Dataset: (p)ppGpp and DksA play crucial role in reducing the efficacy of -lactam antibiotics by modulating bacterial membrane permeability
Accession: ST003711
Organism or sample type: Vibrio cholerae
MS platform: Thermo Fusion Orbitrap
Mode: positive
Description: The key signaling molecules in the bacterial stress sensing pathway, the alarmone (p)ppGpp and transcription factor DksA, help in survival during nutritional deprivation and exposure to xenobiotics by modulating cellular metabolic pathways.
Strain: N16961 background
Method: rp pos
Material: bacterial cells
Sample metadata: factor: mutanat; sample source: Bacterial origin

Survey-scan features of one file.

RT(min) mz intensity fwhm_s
9.53 277.180 1.8e5 7
9.53 415.317 8.0e4 7
9.56 317.172 4.1e5 7
9.56 116.986 2.9e5 19
9.56 449.149 1.7e5 7
9.56 175.112 6.5e4 11
9.56 321.131 4.6e4 7
9.56 425.157 4.6e4 7
9.59 288.290 2.9e5 9
9.59 295.190 2.4e5 7
9.59 283.224 2.0e5 74
9.59 217.122 8.3e4 7
9.59 201.125 8.1e4 5
9.59 371.316 5.9e4 159
9.62 304.300 3.8e6 7
9.62 271.130 5.6e4 7
9.62 170.096 5.2e4 9
9.62 201.127 4.9e4 7
9.62 244.264 4.8e4 11
9.62 249.147 4.5e4 14
9.68 437.194 5.2e6 7
9.68 432.238 4.9e6 7
9.68 415.212 3.6e6 7
9.68 576.280 5.9e5 7
9.68 149.096 5.0e5 7
9.68 460.269 3.5e5 7
9.68 249.185 3.4e5 7
9.68 494.254 2.7e5 7
9.68 453.167 2.0e5 7
9.68 502.280 1.5e5 7
9.68 181.159 1.4e5 9
9.68 203.141 5.9e4 9
9.71 195.102 1.7e5 5
9.71 299.162 7.3e4 11
9.71 221.154 5.4e4 9
9.74 239.162 2.0e5 25
9.74 233.154 1.4e5 7
9.74 412.321 9.1e4 5
9.74 273.110 7.1e4 7
9.76 302.305 2.4e7 5
9.76 346.332 1.7e6 5
9.76 369.311 5.5e5 7
9.76 293.175 2.3e5 7
9.76 315.157 1.9e5 7
9.79 228.196 8.8e4 7
9.79 272.295 7.1e4 5
9.79 286.274 6.4e4 7
9.79 256.300 6.2e4 5
9.79 296.220 5.5e4 7
9.82 258.279 3.6e6 5
9.82 392.254 3.5e5 7
9.82 414.236 3.4e5 5
9.82 179.143 2.9e5 7
9.82 762.502 4.9e4 32
9.85 343.296 6.7e5 7
9.85 851.398 1.9e5 7
9.85 79.021 1.7e5 310
9.85 101.003 8.6e4 76
9.85 214.253 6.6e4 7
9.88 243.136 9.4e4 9
9.88 215.125 6.9e4 205
9.88 221.154 6.8e4 18
9.91 199.169 6.0e5 9
9.91 221.151 5.2e5 5
9.91 261.146 2.2e5 5
9.91 181.159 2.0e5 7
9.91 398.230 4.4e4 11
9.94 332.331 1.9e6 5
9.94 316.321 5.4e5 7
9.94 203.143 4.9e5 11
9.94 225.125 1.5e5 9
9.94 568.566 1.2e5 39
9.94 265.177 7.4e4 7
9.94 287.201 6.8e4 9
9.97 301.177 2.1e5 7
9.97 251.164 2.0e5 7
9.97 296.222 2.0e5 9
9.97 215.141 1.6e5 12
9.97 721.501 9.8e4 46
9.97 136.073 5.7e4 65
9.97 267.157 4.8e4 12
9.97 319.079 4.5e4 14
10.00 743.484 1.3e5 46
10.00 299.162 8.3e4 5
10.03 235.169 7.5e5 7
10.03 277.180 4.3e5 7
10.03 326.378 2.1e5 5
10.03 354.337 1.3e5 7
10.03 442.256 1.1e5 7
10.03 550.491 8.0e4 53
10.03 221.117 4.9e4 7
10.06 193.159 5.1e5 12
10.06 740.520 4.1e5 44
10.06 386.732 5.9e4 46
10.06 454.293 4.9e4 12
10.09 330.337 5.0e7 7
10.09 374.363 3.7e6 5
10.09 424.246 3.5e5 11
10.09 249.185 1.7e5 7
10.09 379.248 6.4e4 44
